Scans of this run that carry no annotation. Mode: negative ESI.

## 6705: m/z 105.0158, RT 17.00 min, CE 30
# Strong, 40-100%
54.9656,60.3225,70.4509,79.8459
# Medium, 10-40%
60.5467

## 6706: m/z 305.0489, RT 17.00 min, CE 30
# Strong, 40-100%
174.0221,175.0193,287.0399,288.0339
# Medium, 10-40%
130.0166,131.0123,145.0284,154.9915,173.0273,216.9874,220.9829,234.1844,244.9830,261.0396,262.0385,264.9882,286.0411
# Weak, 0-10%
201.0131

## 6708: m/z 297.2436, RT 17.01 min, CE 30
# Strong, 40-100%
297.2438
# Weak, 0-10%
253.2537,256.9831

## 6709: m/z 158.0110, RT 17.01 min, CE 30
# Strong, 40-100%
130.0167,131.0123
# Medium, 10-40%
114.9874,158.0108
# Weak, 0-10%
70.9975,75.0037,92.9947,97.9484,102.9878,104.0185,113.0030,129.0198,144.9986

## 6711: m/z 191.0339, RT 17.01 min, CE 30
# Strong, 40-100%
102.9472
# Medium, 10-40%
146.9372
# Weak, 0-10%
58.9932,87.9238,103.9190,111.0074,127.0168,130.0165,142.9910,160.8403,170.9857

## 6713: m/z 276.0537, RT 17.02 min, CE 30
# Strong, 40-100%
130.0153,131.0124,145.0285
# Medium, 10-40%
144.0314,232.0474,233.0432
# Weak, 0-10%
129.0200,143.0348,192.9880,231.0511,234.1873,243.0307,244.0256,245.0230,257.0457,258.0409,259.0390,276.0559

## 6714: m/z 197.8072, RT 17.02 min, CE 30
# Strong, 40-100%
162.8380,197.8081
# Medium, 10-40%
160.8403
# Weak, 0-10%
135.0056

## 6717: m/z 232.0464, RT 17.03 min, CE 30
# Strong, 40-100%
232.0474
# Weak, 0-10%
86.0085,87.0051,89.0033,99.9243,101.0209,102.0035,102.9997,115.9193,116.9273,130.0166,187.0430,187.8707,193.0076,204.9881,210.9992,212.9959,213.8684

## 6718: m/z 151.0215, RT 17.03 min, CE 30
# Strong, 40-100%
105.0157,131.0121
# Medium, 10-40%
69.9438,104.0196,130.0152
# Weak, 0-10%
58.9931,68.0671,89.0033

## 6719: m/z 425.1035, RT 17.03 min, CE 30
# Strong, 40-100%
381.1110,425.0994
# Medium, 10-40%
382.1158
# Weak, 0-10%
205.1580,206.1622

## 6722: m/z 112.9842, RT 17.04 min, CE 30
# Strong, 40-100%
68.9942
# Weak, 0-10%
66.0832,66.8957,110.8645,112.9848

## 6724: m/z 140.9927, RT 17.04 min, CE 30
# Strong, 40-100%
61.1091,66.0389,69.5928

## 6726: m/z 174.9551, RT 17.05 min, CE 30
# Strong, 40-100%
146.9593
# Medium, 10-40%
154.9915,160.9755,174.9555
# Weak, 0-10%
111.0052,118.9647,124.1484,130.0166

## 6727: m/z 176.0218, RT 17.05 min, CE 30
# Strong, 40-100%
92.9948,146.9594
# Medium, 10-40%
113.0008,130.0154,131.0130,147.9647,154.9915,176.0209
# Weak, 0-10%
73.0052,87.0051,111.0052,118.9647,139.8707,144.0313,156.1880,160.9758

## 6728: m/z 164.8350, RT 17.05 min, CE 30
# Strong, 40-100%
164.8349
# Weak, 0-10%
58.1193,59.5972,78.9580,89.0033,90.2654,96.9683,102.9997,119.0312,121.0281,136.9305,144.0313,145.0284,147.0437,149.0081

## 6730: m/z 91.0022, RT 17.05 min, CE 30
# Strong, 40-100%
64.9878,70.9476

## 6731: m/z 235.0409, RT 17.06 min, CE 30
# Strong, 40-100%
103.0006,189.0361,214.9942
# Medium, 10-40%
89.0035,102.0036,131.0123,150.9999,170.9857,188.0394,194.9862,217.0357,218.0301,235.0433
# Weak, 0-10%
62.9873,144.0330,145.0284,174.0243,191.0165

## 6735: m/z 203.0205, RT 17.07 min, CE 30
# Strong, 40-100%
158.0108
# Medium, 10-40%
130.0166,157.0152
# Weak, 0-10%
129.0198,182.9861

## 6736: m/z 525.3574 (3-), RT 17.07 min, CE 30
# Strong, 40-100%
150.5170,381.0188,424.9830,457.3707,476.5455,484.9941,485.9986,628.2567

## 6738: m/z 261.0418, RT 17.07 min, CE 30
# Strong, 40-100%
130.0166,131.0123
# Medium, 10-40%
129.0198,217.0356,218.0309
# Weak, 0-10%
216.0387,219.0266,243.0305,244.0288,261.0428

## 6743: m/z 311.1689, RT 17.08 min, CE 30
# Strong, 40-100%
311.1695
# Weak, 0-10%
162.9977,183.0113,197.0267,197.9164,244.1196,248.9661,249.2234,271.0008,290.9867,293.2122

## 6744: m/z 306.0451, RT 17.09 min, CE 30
# Strong, 40-100%
174.0221,175.0192,288.0338
# Medium, 10-40%
130.0152,131.0123,173.0269,220.9829,234.1844,262.0385,263.0352,264.9882,266.9879,287.0395,289.0333
# Weak, 0-10%
216.9904,218.0310,244.0256,244.9830

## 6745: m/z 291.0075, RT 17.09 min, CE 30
# Strong, 40-100%
131.0122,145.0282,186.9991
# Medium, 10-40%
130.0163,144.0313,159.0445,204.9881,207.0046,230.9882,246.0631,247.0582,270.9796
# Weak, 0-10%
141.1281,166.9917,210.9818,227.0112,250.9942,258.0453

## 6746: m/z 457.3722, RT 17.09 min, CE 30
# Strong, 40-100%
385.3153,457.3707
# Medium, 10-40%
313.2580,331.2689
# Weak, 0-10%
131.0151,135.0473,189.0955,295.2468,314.2589,332.2715,367.3068,386.3151

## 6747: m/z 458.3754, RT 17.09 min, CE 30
# Strong, 40-100%
385.3154,458.3742
# Medium, 10-40%
295.2471,313.2569,314.2593,331.2682,332.2714,367.3046,386.3145
# Weak, 0-10%
131.0151,135.0473,189.0955,296.2498,368.3093,387.3177

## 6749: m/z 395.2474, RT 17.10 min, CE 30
# Strong, 40-100%
395.2457
# Weak, 0-10%
96.9583,334.9939,354.9789

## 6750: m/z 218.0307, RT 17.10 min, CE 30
# Strong, 40-100%
218.0310
# Medium, 10-40%
172.0274,173.0225
# Weak, 0-10%
86.0084,87.0051,88.0075,115.9193,129.0198,130.0152,135.0042,143.0348,144.0313,145.0285,171.0303,175.0390,198.9823,200.0193,201.0158

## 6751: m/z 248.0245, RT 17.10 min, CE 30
# Strong, 40-100%
174.0241,175.0193,202.0196,203.0145
# Medium, 10-40%
102.9997,112.9848,173.0269,176.9971,178.9904,184.0023,185.8742,201.0212,218.0310,220.0295,226.9917,228.9897
# Weak, 0-10%
206.9874,219.0268

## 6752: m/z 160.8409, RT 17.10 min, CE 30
# Strong, 40-100%
160.8403
# Weak, 0-10%
67.9028,71.8962,74.9797,87.0051,99.0434,105.0158,110.8678,115.9880,116.9273,131.9834,132.9800,140.9962,142.9245

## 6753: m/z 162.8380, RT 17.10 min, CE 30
# Strong, 40-100%
162.8379
# Medium, 10-40%
118.9918
# Weak, 0-10%
88.0067,89.0033,92.9947,130.0166,131.0123,142.9908,144.0313

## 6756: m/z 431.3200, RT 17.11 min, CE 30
# Strong, 40-100%
52.0640,72.9579,101.9313,287.0164,390.9803,410.9872

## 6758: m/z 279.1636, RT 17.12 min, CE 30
# Strong, 40-100%
279.1653
# Medium, 10-40%
96.9583
# Weak, 0-10%
79.9556,94.9938,102.9997,112.9837,129.0184,130.0152,131.0123,147.0065,148.0262,192.9873,218.9868,235.1904,238.9922,258.9995,260.0424,261.0396

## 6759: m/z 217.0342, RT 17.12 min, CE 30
# Strong, 40-100%
217.0328
# Medium, 10-40%
171.0302,172.0273
# Weak, 0-10%
70.0604,86.0081,87.0050,131.0123,133.0090,143.0345,144.0314,149.0237,152.9959,174.0439,176.9970,197.0031,199.0223,200.0200,206.9648

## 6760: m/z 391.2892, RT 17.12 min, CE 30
# Strong, 40-100%
266.9882
# Medium, 10-40%
59.0757,72.9555,76.9687,94.9788,177.1334,283.2625,286.9934,327.2394

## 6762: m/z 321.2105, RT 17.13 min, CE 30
# Strong, 40-100%
321.2095
# Medium, 10-40%
96.9583
# Weak, 0-10%
80.9633,86.0637,90.8761,102.8828,131.0123,175.0193,189.0363,216.9873,236.9933,240.9881,254.9864,260.9956,281.0060,289.0333,300.9876,303.0486

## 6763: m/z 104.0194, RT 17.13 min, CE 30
# Strong, 40-100%
97.0671

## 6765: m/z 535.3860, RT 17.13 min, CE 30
# Strong, 40-100%
489.3792
# Medium, 10-40%
94.9788,490.3865
# Weak, 0-10%
122.9746,218.8455,388.9933,475.0001

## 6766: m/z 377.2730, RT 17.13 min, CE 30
# Strong, 40-100%
70.0549,292.9837,317.0031
# Medium, 10-40%
67.0012,85.0303,136.0367,153.8973,226.2830,255.2802,268.9810,336.9917,356.9793

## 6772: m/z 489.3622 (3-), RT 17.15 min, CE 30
# Strong, 40-100%
149.0270
# Medium, 10-40%
102.9997,131.0151,221.0827,267.2695,307.5466,333.8859,388.9861,397.1530,399.2937,408.9872,417.3104,421.3008,428.9828,448.5474,448.9982,471.3586,1383.7881

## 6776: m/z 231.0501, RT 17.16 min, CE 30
# Strong, 40-100%
231.0514
# Weak, 0-10%
86.0085,87.0051,99.9243,100.0248,101.0209,102.0036,115.9193,127.0195,130.9923,144.9225,182.9855,185.8742,186.8757,187.8703,190.9915,199.0249,210.9992

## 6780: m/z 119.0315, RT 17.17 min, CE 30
# Strong, 40-100%
72.3231,77.8362,101.5595

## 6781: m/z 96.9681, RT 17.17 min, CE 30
# Strong, 40-100%
78.9573
# Weak, 0-10%
72.9567,79.9556

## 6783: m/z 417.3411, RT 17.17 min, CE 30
# Strong, 40-100%
149.0273
# Medium, 10-40%
94.9790,131.0151,345.2472
# Weak, 0-10%
54.0609,72.0839,76.9687,133.0323,150.0278,248.9959,272.9963,323.9295,356.9793,370.2883,376.9807,396.9954

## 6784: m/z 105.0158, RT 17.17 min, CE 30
# Strong, 40-100%
52.1085,58.8010,64.6448

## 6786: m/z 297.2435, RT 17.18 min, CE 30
# Strong, 40-100%
297.2438
# Weak, 0-10%
68.9942,69.9410,96.9583,112.9837,225.2213,253.2537,256.9831,269.2490,276.9883,279.2362

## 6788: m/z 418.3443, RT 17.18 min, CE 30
# Strong, 40-100%
149.0270
# Medium, 10-40%
94.9797,255.0057,345.2494,346.2495
# Weak, 0-10%
52.0198,76.9687,117.9656,131.0151,150.0278,171.0748,230.9849,254.2696

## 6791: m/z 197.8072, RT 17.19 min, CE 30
# Strong, 40-100%
162.8380,197.8081
# Medium, 10-40%
160.8403
# Weak, 0-10%
71.9906,130.0152,163.8379,176.9948

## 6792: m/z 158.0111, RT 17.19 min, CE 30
# Strong, 40-100%
130.0166,131.0122
# Medium, 10-40%
114.9878,129.0198,158.0109
# Weak, 0-10%
68.9942,86.9921,92.9938,102.9868,105.0158,116.9945

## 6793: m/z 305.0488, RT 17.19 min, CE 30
# Strong, 40-100%
174.0242,175.0190,287.0395
# Medium, 10-40%
130.0152,131.0123,145.0284,154.9915,173.0272,181.0084,216.9904,220.9829,234.1844,243.0307,244.9825,262.0385,264.9914,286.0411,288.0344

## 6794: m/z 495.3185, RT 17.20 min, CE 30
# Strong, 40-100%
431.3011,449.3135
# Medium, 10-40%
432.3067,450.3174
# Weak, 0-10%
168.0157,209.1939,211.8594,283.0049,337.1620,358.9772,370.9922,380.4128,414.9833

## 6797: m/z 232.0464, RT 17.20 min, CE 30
# Strong, 40-100%
232.0474
# Weak, 0-10%
86.0085,87.0050,99.9243,101.0209,102.0036,102.9997,115.9193,116.9945,144.0313,166.9917,185.8742,187.8710,190.9915,193.0076,210.9992,212.9959,213.8684

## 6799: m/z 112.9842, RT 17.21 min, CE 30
# Strong, 40-100%
68.9942
# Weak, 0-10%
54.0145,59.2025,70.3047,72.1385,87.2064,87.5861,112.9848

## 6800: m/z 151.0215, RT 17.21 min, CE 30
# Strong, 40-100%
105.0159,131.0123
# Medium, 10-40%
104.0196,130.0152
# Weak, 0-10%
140.0655

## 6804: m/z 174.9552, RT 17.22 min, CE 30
# Strong, 40-100%
146.9593
# Medium, 10-40%
154.9914,174.9551
# Weak, 0-10%
50.0139,57.0733,101.0826,111.0052,118.9647,129.0198,130.0166,130.8730,158.0409,160.9758,171.2128

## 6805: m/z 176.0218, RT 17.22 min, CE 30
# Strong, 40-100%
113.0006,146.9609
# Medium, 10-40%
92.9945,130.0169,131.0137,154.9915,176.0227
# Weak, 0-10%
87.0051,111.0052,147.9630

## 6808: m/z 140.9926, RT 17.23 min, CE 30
# Strong, 40-100%
52.4239,80.0806,83.5021,92.0962,105.5260,125.3590

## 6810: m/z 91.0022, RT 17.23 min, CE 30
# Strong, 40-100%
70.7429
# Medium, 10-40%
53.8316,56.9113,59.1244,63.4987

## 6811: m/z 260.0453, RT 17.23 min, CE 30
# Strong, 40-100%
129.0197,130.0165
# Medium, 10-40%
131.0121,217.0327,243.0306
# Weak, 0-10%
69.8951,128.0234,146.9372,154.9918,174.9969,192.9898,216.0383,218.0311,220.9829,242.0345,260.0464

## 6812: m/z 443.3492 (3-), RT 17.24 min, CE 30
# Strong, 40-100%
102.0544
# Medium, 10-40%
127.6067,305.1259,339.3390,385.3156,399.3315,911.1578,970.0887

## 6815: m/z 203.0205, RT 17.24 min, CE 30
# Strong, 40-100%
158.0108
# Medium, 10-40%
130.0166,157.0151
# Weak, 0-10%
129.0198,182.9883

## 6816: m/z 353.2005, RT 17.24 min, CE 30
# Strong, 40-100%
353.2030
# Weak, 0-10%
59.0120,96.9586,107.9908,108.1304,198.8174,204.9881,224.9939,248.9959,281.2475,309.3140,332.9792

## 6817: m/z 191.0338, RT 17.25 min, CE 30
# Strong, 40-100%
102.9472
# Medium, 10-40%
146.9372
# Weak, 0-10%
58.9931,87.9237,103.9190,111.0074,130.0152,160.8403,170.9860

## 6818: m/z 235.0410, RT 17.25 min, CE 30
# Strong, 40-100%
89.0035,102.9997,218.0314
# Medium, 10-40%
102.0036,131.0123,145.0284,150.9999,170.9857,174.0243,188.0394,189.0359,194.9862,214.9944,217.0328
# Weak, 0-10%
92.9947,96.9901,104.0195,199.8906

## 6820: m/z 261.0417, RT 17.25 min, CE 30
# Strong, 40-100%
130.0166,131.0122
# Medium, 10-40%
129.0198,217.0357,218.0307,261.0428
# Weak, 0-10%
216.0385,219.0265,243.0301,244.0258

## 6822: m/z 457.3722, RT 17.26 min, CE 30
# Strong, 40-100%
385.3156,457.3706
# Medium, 10-40%
313.2574,331.2685
# Weak, 0-10%
131.0151,135.0473,189.0932,295.2469,314.2587,332.2701,367.3053,386.3147

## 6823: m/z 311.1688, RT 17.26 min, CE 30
# Strong, 40-100%
311.1695
# Weak, 0-10%
162.9977,204.9881,271.0008,290.9867

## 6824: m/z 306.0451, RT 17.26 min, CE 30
# Strong, 40-100%
174.0244,175.0192,288.0335
# Medium, 10-40%
130.0152,131.0123,145.0284,173.0269,181.0084,216.9874,234.1878,244.0256,244.9830,262.0385,266.9868,287.0396,289.0333
# Weak, 0-10%
226.9950,263.0352

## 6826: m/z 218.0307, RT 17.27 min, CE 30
# Strong, 40-100%
218.0310
# Medium, 10-40%
172.0274,173.0225
# Weak, 0-10%
86.0086,87.0051,88.0075,89.0033,115.9193,135.0056,143.0348,144.0314,145.0286,171.0302,175.0390,178.9926,198.9983,200.0193,201.0158

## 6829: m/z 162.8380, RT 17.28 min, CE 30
# Strong, 40-100%
162.8379
# Medium, 10-40%
118.9918
# Weak, 0-10%
68.9942,71.9321,89.0033,92.9938,131.0123,142.9907,144.0313

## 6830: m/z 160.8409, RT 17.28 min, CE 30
# Strong, 40-100%
160.8403
# Weak, 0-10%
72.9579,87.0059,105.0158,115.9880,116.9273,120.9889,130.0166,131.9834,132.9801,140.9962,142.9245

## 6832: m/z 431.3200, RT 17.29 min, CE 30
# Strong, 40-100%
162.8380,243.0056,258.2381,306.9795,331.2684,390.9803,410.9872

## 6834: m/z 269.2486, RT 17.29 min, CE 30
# Strong, 40-100%
269.2491
# Weak, 0-10%
59.0124,70.0849,116.9945,121.1329,154.9915,164.9957,182.9855,185.0023,188.9969,209.0018,220.9829,225.2215,228.9898,248.9988,251.2018

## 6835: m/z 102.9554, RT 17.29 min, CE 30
# Strong, 40-100%
51.6686,55.7580,56.1530,56.6969,70.7084,72.9567,74.4042,90.6825

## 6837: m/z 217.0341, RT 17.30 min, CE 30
# Strong, 40-100%
172.0274,217.0328
# Medium, 10-40%
144.0313,171.0304
# Weak, 0-10%
70.0593,86.0086,87.0050,113.0030,115.9193,130.0152,131.0123,133.0090,143.0348,152.9959,176.9970,197.0031,199.0223,200.0193

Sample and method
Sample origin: Homo sapiens
Acquired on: Agilent 6545 QTOF
Run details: extract: 80% methanol; material: breast cancer cells; genotype: KDM2B knockdown (shKDM2B); strain: MDA-MB-231; chromatography: Reversed phase; Agilent InfityLab Poroshell 120 SB-C18 (100 x 2.1mm, 2.7um)
Project: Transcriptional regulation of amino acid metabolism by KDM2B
